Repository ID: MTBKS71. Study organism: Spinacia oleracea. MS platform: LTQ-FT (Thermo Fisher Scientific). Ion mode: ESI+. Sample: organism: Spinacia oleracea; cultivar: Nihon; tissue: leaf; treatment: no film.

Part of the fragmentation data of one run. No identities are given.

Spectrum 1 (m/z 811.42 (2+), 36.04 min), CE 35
m/e:
736.54,680.02,1164.45,737.40,722.98,1165.48,788.46,666.49,1221.53,680.93,722.27,665.75,1065.32,1222.55
Relative intensity:
100,63,19,17,16,14,13,12,11,11,10,9,9,7

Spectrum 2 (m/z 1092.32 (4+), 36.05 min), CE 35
m/e:
1076.67,1206.41,1392.48,1411.81,792.31,1064.76,791.10,883.63,1143.06,1302.01,1186.30,1192.11,972.43,1362.98
Relative intensity:
100,90,69,61,50,39,35,33,32,31,31,26,26,24

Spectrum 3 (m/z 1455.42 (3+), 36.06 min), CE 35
m/e:
1657.79,1438.94,1132.24,1310.36,455.13
Relative intensity:
100,87,47,40,40

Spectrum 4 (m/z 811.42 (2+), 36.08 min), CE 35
m/e:
736.57,680.04,666.06,1164.42,788.04,737.43,1165.44,680.95,722.96,1065.36,1221.50,722.32,1222.48,1066.41
Relative intensity:
100,64,23,18,16,16,13,13,11,10,9,8,8,6

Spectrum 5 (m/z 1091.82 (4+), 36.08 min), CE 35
m/e:
1063.76,1362.50,1074.86,1059.13,1061.58,893.43,1772.92,1787.94,610.00,1073.67,1496.62,811.26,968.07
Relative intensity:
100,97,95,78,50,45,37,36,32,24,22,21,18

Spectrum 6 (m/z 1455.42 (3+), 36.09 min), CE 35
m/e:
1411.64,1608.66,733.42,1375.58,1438.51
Relative intensity:
100,76,40,38,22

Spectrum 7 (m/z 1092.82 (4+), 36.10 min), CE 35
m/e:
1059.02,1362.91,1143.14,1143.82,1049.01,1022.23,1192.09,1313.90,1105.60,1393.74,1392.92,1192.79,1411.66,1221.34
Relative intensity:
100,46,40,39,34,29,28,25,25,23,19,12,12,12

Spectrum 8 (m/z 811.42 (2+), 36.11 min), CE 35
m/e:
736.54,680.03,722.62,737.45,1164.45,680.94,1165.45,666.47,788.45,1221.48,665.80,1222.45,1065.31,787.81
Relative intensity:
100,65,19,17,15,15,15,13,13,9,8,7,7,6

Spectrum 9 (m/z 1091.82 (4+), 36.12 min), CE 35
m/e:
1221.04,1279.94,1392.85,590.11,1064.68,544.39,1958.65,1022.22,991.42,904.33,487.48,902.56,424.93,1063.57
Relative intensity:
100,61,59,52,46,35,33,30,29,24,23,19,17,17

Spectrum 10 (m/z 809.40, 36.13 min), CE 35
m/e:
780.42,735.16,791.43,678.72,697.36,781.46,680.35,679.34,790.42,396.34,792.54,721.58,698.31,681.37
Relative intensity:
100,31,31,27,26,26,24,11,11,11,10,10,9,8

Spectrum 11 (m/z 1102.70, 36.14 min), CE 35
m/e:
666.23,665.23,1084.58,647.25,1044.49,486.28,648.34,485.30,893.13,1083.71,892.12,608.31,536.21,989.40
Relative intensity:
100,73,39,25,23,22,22,21,13,10,9,9,7,7

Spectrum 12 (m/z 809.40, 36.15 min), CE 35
m/e:
780.32,678.65,791.58,680.29,790.52,697.44,781.41,735.44,665.08,721.43,787.43,492.14,792.39,679.38
Relative intensity:
100,24,21,15,15,14,12,12,10,8,8,8,6,6

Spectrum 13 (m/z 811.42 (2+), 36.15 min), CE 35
m/e:
736.57,680.42,679.72,666.11,1164.44,737.47,788.15,723.03,1165.46,1221.46,1222.50,1065.42,793.56,722.26
Relative intensity:
100,45,32,26,19,17,16,16,15,10,8,8,7,7

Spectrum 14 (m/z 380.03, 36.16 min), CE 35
m/e:
311.93,311.13,309.99
Relative intensity:
100,46,11

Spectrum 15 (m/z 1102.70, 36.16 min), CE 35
m/e:
665.24,666.38,1084.56,648.31,485.33,486.26,647.22,1044.38,607.34,1083.67,339.21,608.35,891.64,504.30
Relative intensity:
100,91,37,27,23,22,21,21,17,12,10,8,7,6

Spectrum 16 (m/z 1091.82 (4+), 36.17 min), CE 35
m/e:
1279.58,1054.05,1010.99,1313.57,964.18,1017.57,963.22,980.27,1515.70,938.29,687.10,610.55,1034.27,735.47
Relative intensity:
100,99,89,83,78,58,57,52,47,43,39,39,35,33

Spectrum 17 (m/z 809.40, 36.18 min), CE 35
m/e:
780.36,781.18,735.26,680.32,678.82,681.42,697.29,664.95,791.45,721.29,792.40,726.06,764.34,790.53
Relative intensity:
100,69,48,37,33,27,21,19,18,18,16,13,13,11

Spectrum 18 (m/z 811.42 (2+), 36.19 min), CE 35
m/e:
736.56,680.41,679.76,666.11,1164.42,722.62,788.25,1165.51,737.45,1221.45,1222.49,1065.35,1066.37,793.52
Relative intensity:
100,48,31,25,21,20,20,20,19,10,9,9,8,8

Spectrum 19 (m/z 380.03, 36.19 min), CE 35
m/e:
311.98,311.20,310.12
Relative intensity:
100,41,11

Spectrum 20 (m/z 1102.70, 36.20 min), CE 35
m/e:
666.29,665.22,1084.50,647.26,648.34,485.30,486.12,1044.40,1043.63,1083.66,607.21,892.34,339.20,487.12
Relative intensity:
100,92,31,26,25,25,22,18,11,11,11,11,10,8

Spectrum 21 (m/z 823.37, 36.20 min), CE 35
m/e:
553.56,616.27,802.15,746.91,701.15,777.20,681.47,766.05,354.16,767.56,779.06,778.07,759.08,690.91
Relative intensity:
100,11,11,8,8,8,7,7,6,6,5,5,4,4

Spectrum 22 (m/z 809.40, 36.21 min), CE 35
m/e:
780.41,781.49,680.33,678.83,735.41,791.25,790.31,681.32,721.46,764.39,792.30,697.15,715.14,763.39
Relative intensity:
100,36,33,25,24,20,20,15,14,12,12,10,9,9

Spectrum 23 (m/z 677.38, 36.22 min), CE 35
m/e:
595.36,478.34,645.25,563.52,379.24,466.03,536.27,526.86,377.18,344.04,493.26,649.38
Relative intensity:
100,77,65,63,42,35,33,30,23,23,17,16

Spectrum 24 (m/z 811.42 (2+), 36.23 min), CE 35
m/e:
736.57,680.04,666.05,737.45,1164.51,788.07,1165.48,722.64,680.96,793.18,1221.44,1065.41,727.67,1066.41
Relative intensity:
100,68,23,19,18,18,17,17,15,12,8,8,7,7

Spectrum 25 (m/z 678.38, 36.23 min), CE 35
m/e:
647.53,567.42,649.60,568.05,643.26,257.38,660.22
Relative intensity:
100,57,57,50,41,28,28

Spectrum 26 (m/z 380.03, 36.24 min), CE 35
m/e:
312.00,311.16,310.05
Relative intensity:
100,45,11

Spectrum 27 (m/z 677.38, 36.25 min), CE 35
m/e:
659.59,515.55,657.09,393.90
Relative intensity:
100,82,40,35

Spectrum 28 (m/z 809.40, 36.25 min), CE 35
m/e:
780.24,781.35,791.25,680.44,679.71,735.56,697.36,678.77,790.18,745.07,792.44,786.85,721.46,774.34
Relative intensity:
100,38,38,28,26,21,21,20,18,16,15,15,11,10

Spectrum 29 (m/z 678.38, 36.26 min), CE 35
m/e:
401.18,565.58,660.08,497.16,391.45,564.58,607.34,620.08,224.35,537.31,467.34,617.91,323.38
Relative intensity:
100,64,62,56,54,53,51,50,48,47,29,24,19

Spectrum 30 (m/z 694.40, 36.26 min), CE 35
m/e:
676.28,649.18,365.95,522.27,609.28,596.56,616.09,595.63
Relative intensity:
100,53,41,39,35,25,23,23

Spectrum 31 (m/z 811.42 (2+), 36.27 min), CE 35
m/e:
736.63,680.11,737.44,1164.53,666.48,681.00,722.65,1165.45,788.10,1222.40,665.83,1066.36,1221.46,727.80
Relative intensity:
100,64,19,17,15,15,14,14,14,11,8,8,8,7

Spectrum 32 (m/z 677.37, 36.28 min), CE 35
m/e:
471.29
Relative intensity:
100

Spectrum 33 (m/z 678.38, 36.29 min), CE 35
m/e:
480.44,660.19,439.13,615.48,661.20,398.26,388.45,243.26,539.42,318.54,632.14,354.03,406.17,634.20
Relative intensity:
100,43,41,30,23,21,19,17,16,16,16,13,13,9

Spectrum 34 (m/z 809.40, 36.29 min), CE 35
m/e:
780.34,781.30,791.34,735.18,790.57,697.48,680.71,678.62,733.11,792.40,715.23,396.37,786.99,707.22
Relative intensity:
100,35,32,28,18,17,16,15,12,11,10,10,8,8

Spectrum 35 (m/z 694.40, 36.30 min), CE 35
m/e:
676.22,237.29,435.05,280.45,525.71,519.25,300.52,325.49
Relative intensity:
100,89,59,39,37,35,35,20

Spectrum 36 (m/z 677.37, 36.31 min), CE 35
m/e:
614.63
Relative intensity:
100

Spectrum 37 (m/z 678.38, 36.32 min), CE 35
m/e:
502.60,660.26,661.52,336.31,599.36,603.77,264.08,537.71,515.62,427.30
Relative intensity:
100,84,84,54,51,44,40,36,27,21

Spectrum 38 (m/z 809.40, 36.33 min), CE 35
m/e:
780.40,781.43,680.41,791.31,697.31,735.46,792.41,664.88,763.52,678.98,396.25,745.38,583.36,629.99
Relative intensity:
100,42,28,27,21,20,20,19,14,12,11,10,9,9

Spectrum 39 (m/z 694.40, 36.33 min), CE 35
m/e:
676.35,596.75
Relative intensity:
100,58

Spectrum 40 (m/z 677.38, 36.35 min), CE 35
m/e:
659.09,658.23,631.98,414.14
Relative intensity:
100,78,78,54

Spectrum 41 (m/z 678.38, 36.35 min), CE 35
m/e:
387.21,562.95,661.00,587.96,632.25,644.80,660.33,205.08,302.28,497.72,466.40,618.51,304.13,539.18
Relative intensity:
100,96,78,71,69,67,59,55,39,38,37,34,25,22

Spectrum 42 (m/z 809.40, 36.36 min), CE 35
m/e:
780.36,781.40,680.40,678.81,791.37,664.83,735.28,790.37,697.24,679.53,670.19,449.05,645.17,765.23
Relative intensity:
100,67,27,25,17,16,13,12,12,11,10,10,9,8

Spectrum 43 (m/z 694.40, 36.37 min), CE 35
m/e:
596.47,381.16,333.01,488.70,491.57,677.49
Relative intensity:
100,61,48,28,25,20

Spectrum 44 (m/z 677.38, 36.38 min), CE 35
m/e:
649.20,659.13,396.26
Relative intensity:
100,95,57

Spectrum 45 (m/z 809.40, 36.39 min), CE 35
m/e:
780.29,781.32,680.33,721.38,679.20,791.26,681.36,735.44,792.37,722.12,697.27,493.51,763.49,652.15
Relative intensity:
100,50,31,24,23,22,18,17,14,12,11,10,10,9

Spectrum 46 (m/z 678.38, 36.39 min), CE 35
m/e:
466.51,660.27,503.29,583.29
Relative intensity:
100,89,49,22

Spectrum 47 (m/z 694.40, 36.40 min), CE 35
m/e:
596.24,513.44,560.61,514.72,675.36,539.31,497.18,213.12,550.24,526.55,546.20,676.78,372.46,578.49
Relative intensity:
100,61,60,50,43,41,25,25,23,21,21,20,20,18

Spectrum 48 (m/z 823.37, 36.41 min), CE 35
m/e:
553.62,729.41,691.98,387.36,701.10,736.85,692.91,747.10,423.27,776.55,604.23,674.24,578.28,497.23
Relative intensity:
100,22,21,17,15,14,13,12,11,10,10,10,10,9

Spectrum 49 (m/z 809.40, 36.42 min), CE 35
m/e:
780.43,781.46,679.28,791.43,697.48,681.34,680.44,735.49,721.48,396.26,792.44,775.39,790.27,664.90
Relative intensity:
100,50,40,31,28,22,20,19,15,15,13,13,12,12

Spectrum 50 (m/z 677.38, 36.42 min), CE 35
m/e:
355.31,503.26,400.38,659.38
Relative intensity:
100,87,71,32

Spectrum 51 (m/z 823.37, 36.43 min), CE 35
m/e:
777.03,701.17,657.66,553.39,759.37,747.03,734.13,804.85,682.38,664.96,549.04,794.24,526.23,693.01
Relative intensity:
100,94,67,61,56,56,49,48,42,35,35,29,28,27

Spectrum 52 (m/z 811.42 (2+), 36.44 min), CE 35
m/e:
736.96,680.07,736.25,666.07,722.66,1164.42,1165.44,681.00,788.33,1222.52,1221.41,1065.38,728.04,787.69
Relative intensity:
100,99,70,36,32,30,20,18,15,13,13,13,12,9

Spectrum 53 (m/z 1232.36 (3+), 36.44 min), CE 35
m/e:
1489.57,1366.46,1092.62,1212.22,1415.97,1367.30,1490.35,1076.97,1638.56,1086.60,1211.36,1580.66,1141.21,1416.67
Relative intensity:
100,88,31,24,21,19,19,19,17,16,11,11,10,9

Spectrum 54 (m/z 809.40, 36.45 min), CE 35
m/e:
780.33,678.97,680.29,791.42,781.50,735.30,790.50,697.34,662.31,721.62,396.20,735.92,763.96,552.37
Relative intensity:
100,41,28,25,21,19,19,16,13,13,13,13,12,12

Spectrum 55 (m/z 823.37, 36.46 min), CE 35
m/e:
553.43,683.46,776.96,413.12,778.95,734.09,684.12,682.67,729.26,801.04,643.81,554.33,747.24,708.59
Relative intensity:
100,25,21,19,18,14,13,13,13,12,11,10,9,8

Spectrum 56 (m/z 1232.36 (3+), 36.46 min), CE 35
m/e:
1489.79,1366.41,1367.12,1086.79,1127.74,1251.94,1416.99,1211.91,1308.00,1077.63,1183.92,1374.91,1308.70,1086.18
Relative intensity:
100,63,27,27,22,22,20,15,14,12,12,12,10,10

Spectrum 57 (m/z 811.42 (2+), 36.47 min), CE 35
m/e:
736.56,680.42,679.73,666.08,1164.46,737.41,788.14,722.61,1165.46,1221.59,1222.54,1065.36,793.55,1066.36
Relative intensity:
100,43,31,22,18,16,16,16,16,11,9,9,7,7

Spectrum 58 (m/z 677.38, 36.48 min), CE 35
m/e:
465.22,659.15,575.55,625.36,411.12,626.93,528.39,288.93,441.32,536.54
Relative intensity:
100,90,70,55,52,44,41,33,31,22

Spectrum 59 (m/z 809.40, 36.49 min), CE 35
m/e:
780.35,781.48,697.44,680.28,735.85,679.55,678.76,664.66,791.43,735.15,790.63,681.33,396.27,725.92
Relative intensity:
100,26,18,16,14,14,14,12,11,11,10,7,6,5

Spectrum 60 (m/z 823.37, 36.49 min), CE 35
m/e:
553.52,802.36,777.00,669.91,683.29,691.52,660.37,735.14,407.12,578.25,805.23,579.72,651.14,486.60
Relative intensity:
100,45,38,26,24,22,19,19,17,16,16,15,15,13

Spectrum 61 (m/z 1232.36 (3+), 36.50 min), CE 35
m/e:
1416.22,1489.82,1367.19,1366.45,1086.63,1211.97,1638.44,1251.17,1092.56,1213.84,700.13,1077.01,1629.92,1589.74
Relative intensity:
100,57,38,36,24,23,22,22,21,20,20,16,15,13

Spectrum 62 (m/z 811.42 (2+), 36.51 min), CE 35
m/e:
736.95,736.22,680.45,679.72,1164.46,722.63,788.03,1165.43,665.80,666.57,1221.45,1222.47,1065.33,793.51
Relative intensity:
100,74,60,55,28,27,24,23,19,18,15,14,12,11

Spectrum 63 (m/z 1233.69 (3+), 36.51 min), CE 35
m/e:
1367.18,1490.31,1489.51,1092.69,1366.34,1416.63,1638.45,1212.57,1211.80,1415.84,700.06,1077.53,964.13,865.06
Relative intensity:
100,82,47,42,41,25,24,23,21,14,12,11,10,8

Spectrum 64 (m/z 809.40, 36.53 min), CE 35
m/e:
780.36,781.35,791.42,680.22,679.24,735.19,697.32,790.57,721.38,681.28,764.27,664.85,698.25,773.42
Relative intensity:
100,30,29,21,17,16,14,13,10,9,8,7,7,6

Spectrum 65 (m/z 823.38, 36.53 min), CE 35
m/e:
553.34,805.12,777.04,548.63,667.92,396.88,441.19,487.00,413.16,395.54,739.35,681.31,813.84,435.58
Relative intensity:
100,57,42,39,37,25,23,20,16,16,16,15,14,14

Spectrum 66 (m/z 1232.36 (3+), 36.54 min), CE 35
m/e:
1366.40,1489.43,1416.03,1092.37,1212.02,1367.06,865.11,1638.15,1086.92,1490.36,700.00,1126.57,1630.06,1261.59
Relative intensity:
100,93,44,38,37,30,29,16,14,13,13,11,9,8

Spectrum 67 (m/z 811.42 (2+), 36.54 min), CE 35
m/e:
736.56,680.51,679.78,666.12,737.46,722.67,1164.52,1165.54,788.47,793.85,1221.52,1065.45,1222.50,1066.56
Relative intensity:
100,51,35,26,24,21,19,18,12,10,10,9,9,7

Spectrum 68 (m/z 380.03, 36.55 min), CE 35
m/e:
311.95,311.12,310.05
Relative intensity:
100,40,11

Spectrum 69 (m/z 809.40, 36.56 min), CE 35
m/e:
781.33,780.26,735.31,678.74,791.46,697.35,680.40,679.62,790.33,764.20,698.44,792.48,721.42,379.01
Relative intensity:
100,99,59,41,32,31,26,25,23,19,18,16,16,15

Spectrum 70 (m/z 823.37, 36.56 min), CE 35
m/e:
553.35,554.15,545.36,746.92,280.16,395.45,680.32,777.06,703.44,451.10,379.03,311.35,287.24,347.42
Relative intensity:
100,34,21,18,16,15,13,13,11,10,9,8,8,8

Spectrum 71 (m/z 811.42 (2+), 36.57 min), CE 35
m/e:
736.58,680.06,666.06,737.32,1164.44,1165.44,722.97,681.01,788.47,1221.45,1065.35,1222.45,722.29,1066.37
Relative intensity:
100,76,24,20,20,17,15,14,13,10,9,8,6,6

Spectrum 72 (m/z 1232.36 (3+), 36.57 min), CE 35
m/e:
1366.39,1489.45,1416.14,1638.31,1092.38,864.89,1183.15,964.07,1211.65,1077.17,1091.70,1331.00,699.95,866.03
Relative intensity:
100,86,46,23,17,16,15,13,12,10,8,8,8,6

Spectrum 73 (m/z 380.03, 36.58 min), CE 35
m/e:
311.93,311.01,309.99
Relative intensity:
100,33,10

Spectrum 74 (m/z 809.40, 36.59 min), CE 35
m/e:
780.40,781.43,679.11,791.29,680.30,790.28,735.24,735.89,555.07,729.60,792.31,698.24,552.50,599.99
Relative intensity:
100,52,40,36,33,16,12,11,11,8,8,8,7,7

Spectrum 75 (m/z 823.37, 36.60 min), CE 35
m/e:
553.38,553.99,805.62,681.19,423.38,389.31,399.57,739.79,786.91,240.37,620.47,657.06,772.99,610.48
Relative intensity:
100,95,71,69,64,57,56,51,39,36,36,32,26,24

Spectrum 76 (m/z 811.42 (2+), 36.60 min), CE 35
m/e:
736.95,680.05,736.23,722.65,1164.46,1165.44,666.55,680.98,665.79,788.55,793.42,1221.45,1065.32,1222.54
Relative intensity:
100,87,56,27,22,22,20,18,18,17,15,14,13,12

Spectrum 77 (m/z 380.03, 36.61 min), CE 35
m/e:
311.93,311.16,310.10
Relative intensity:
100,35,10

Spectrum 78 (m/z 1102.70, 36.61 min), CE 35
m/e:
666.26,665.25,1084.44,648.28,1044.26,486.28,647.20,485.30,607.24,892.48,1083.59,608.32,893.47,339.16
Relative intensity:
100,83,36,33,29,25,25,22,11,10,10,10,8,7

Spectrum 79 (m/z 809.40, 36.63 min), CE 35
m/e:
780.27,679.17,680.33,735.69,781.27,379.27,791.41,664.46,681.26,698.03,396.11,793.02,792.29,790.37
Relative intensity:
100,40,37,36,28,23,17,13,11,11,10,10,8,7

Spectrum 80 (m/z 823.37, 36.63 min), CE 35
m/e:
553.59,690.18,548.24,802.48,701.11,554.35,747.25,599.27,423.40,669.19,441.50,413.28,660.87,407.57
Relative intensity:
100,33,33,30,30,27,25,25,22,21,20,16,15,14

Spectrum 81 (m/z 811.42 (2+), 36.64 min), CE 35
m/e:
680.03,737.00,736.35,1164.49,722.56,788.09,1165.45,666.50,665.85,1221.49,680.98,727.95,1065.39,793.04
Relative intensity:
100,82,79,27,25,25,22,20,19,16,16,13,12,11

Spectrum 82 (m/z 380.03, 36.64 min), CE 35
m/e:
311.94,311.10,309.98
Relative intensity:
100,36,9

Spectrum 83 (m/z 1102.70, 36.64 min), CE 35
m/e:
666.20,665.21,1084.50,648.31,485.24,647.25,1044.51,486.22,1043.83,339.19,607.34,1083.71,892.46,608.31
Relative intensity:
100,87,35,26,25,24,22,20,15,13,12,12,12,12

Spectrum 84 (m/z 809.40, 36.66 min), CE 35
m/e:
780.36,679.00,781.40,735.42,680.39,396.26,791.13,697.28,721.30,583.32,681.22,552.41,698.45,792.24
Relative intensity:
100,45,42,38,22,17,16,15,14,13,12,12,11,11

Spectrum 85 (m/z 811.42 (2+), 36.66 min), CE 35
m/e:
736.61,680.06,666.07,722.69,737.45,1164.46,788.21,1165.49,680.90,1221.47,1222.47,1065.39,727.67,1066.38
Relative intensity:
100,72,23,23,23,21,18,15,12,12,10,9,8,7

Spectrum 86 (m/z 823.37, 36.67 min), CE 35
m/e:
553.49,733.78,487.44,683.55,677.96,709.28,776.98,701.19,545.41,661.43,748.62,681.39,462.11,395.28
Relative intensity:
100,17,17,15,14,13,12,12,11,11,9,9,9,8

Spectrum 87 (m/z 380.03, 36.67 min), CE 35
m/e:
311.99,311.18,310.16
Relative intensity:
100,40,12

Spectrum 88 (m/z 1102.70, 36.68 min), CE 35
m/e:
666.26,665.19,1084.62,648.35,485.41,1044.34,647.30,486.26,607.23,608.35,1083.60,487.13,892.37,893.32
Relative intensity:
100,75,36,26,21,20,19,11,9,8,8,8,7,7

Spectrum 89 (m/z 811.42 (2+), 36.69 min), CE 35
m/e:
736.93,680.38,736.24,679.72,666.07,722.57,1164.48,788.06,1165.49,1065.36,1221.52,793.53,1222.49,1066.37
Relative intensity:
100,65,64,41,29,27,25,18,17,14,12,11,11,9

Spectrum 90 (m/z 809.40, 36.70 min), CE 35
m/e:
780.34,781.45,679.17,680.30,681.44,792.32,492.45,697.30,764.50,735.22,791.56,379.09,748.88,421.48
Relative intensity:
100,24,23,22,17,16,14,10,9,8,7,6,5,5

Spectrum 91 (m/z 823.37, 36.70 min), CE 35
m/e:
553.54,733.94,669.96,782.95,458.45,300.37,757.67,487.11,683.59,784.72,674.18,800.10,771.84,682.06
Relative intensity:
100,51,49,21,20,19,17,16,14,14,13,13,12,12
